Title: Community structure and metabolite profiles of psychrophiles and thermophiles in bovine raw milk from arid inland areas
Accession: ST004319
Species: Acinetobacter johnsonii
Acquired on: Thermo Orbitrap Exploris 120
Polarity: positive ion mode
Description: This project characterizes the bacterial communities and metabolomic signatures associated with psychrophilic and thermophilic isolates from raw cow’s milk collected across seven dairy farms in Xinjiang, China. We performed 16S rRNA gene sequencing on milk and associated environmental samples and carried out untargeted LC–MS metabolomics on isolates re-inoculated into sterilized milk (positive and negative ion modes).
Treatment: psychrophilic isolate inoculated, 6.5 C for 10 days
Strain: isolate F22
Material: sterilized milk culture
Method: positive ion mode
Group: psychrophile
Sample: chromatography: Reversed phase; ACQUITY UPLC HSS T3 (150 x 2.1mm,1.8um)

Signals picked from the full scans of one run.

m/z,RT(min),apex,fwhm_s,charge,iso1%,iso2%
354.411,6.87,2.8e5,6,-,-,-
843.813,6.87,2.5e5,3,-,-,-
863.425,6.87,2.0e5,4,-,-,-
559.518,6.87,2.0e5,7,-,-,-
465.468,6.87,1.7e5,29,-,-,-
935.511,6.87,1.7e5,5,-,-,-
763.604,6.87,1.5e5,5,-,-,-
509.586,6.87,1.5e5,11,-,-,-
265.253,6.87,1.4e5,4,-,-,-
662.502,6.87,1.4e5,6,-,-,-
547.343,6.87,1.4e5,2,-,-,-
429.320,6.87,1.3e5,2,-,-,-
130.050,6.87,1.1e5,2,-,-,-
601.576,6.87,1.1e5,2,-,-,-
111.522,6.88,2.3e5,10,-,-,-
352.750,6.88,1.6e5,16,-,-,-
231.125,6.88,1.3e5,3,-,-,-
781.763,6.88,3.0e5,1,-,-,-
894.728,6.88,1.7e5,10,-,-,-
333.644,6.88,1.6e5,3,-,-,-
859.620,6.88,1.5e5,1,-,-,-
816.703,6.88,1.5e5,1,-,-,-
352.250,6.89,2.2e5,5,-,-,-
540.537,6.89,1.8e5,5,-,-,-
848.804,6.89,1.6e5,3,-,-,-
646.973,6.89,1.5e5,3,-,-,-
123.092,6.89,1.5e5,2,-,-,-
297.243,6.89,1.5e5,6,-,-,-
131.975,6.89,2.3e5,28,-,-,-
138.996,6.89,1.9e5,9,-,-,-
213.114,6.89,1.4e5,3,-,-,-
784.662,6.89,1.3e5,6,-,-,-
531.389,6.89,1.1e5,2,-,-,-
118.528,6.90,3.6e5,8,-,-,-
689.160,6.90,2.0e5,13,-,-,-
155.994,6.90,1.7e5,7,-,-,-
170.118,6.90,1.7e5,2,-,-,-
116.071,6.90,1.7e5,2,-,-,-
767.631,6.90,1.6e5,5,-,-,-
340.348,6.90,1.6e5,8,-,-,-
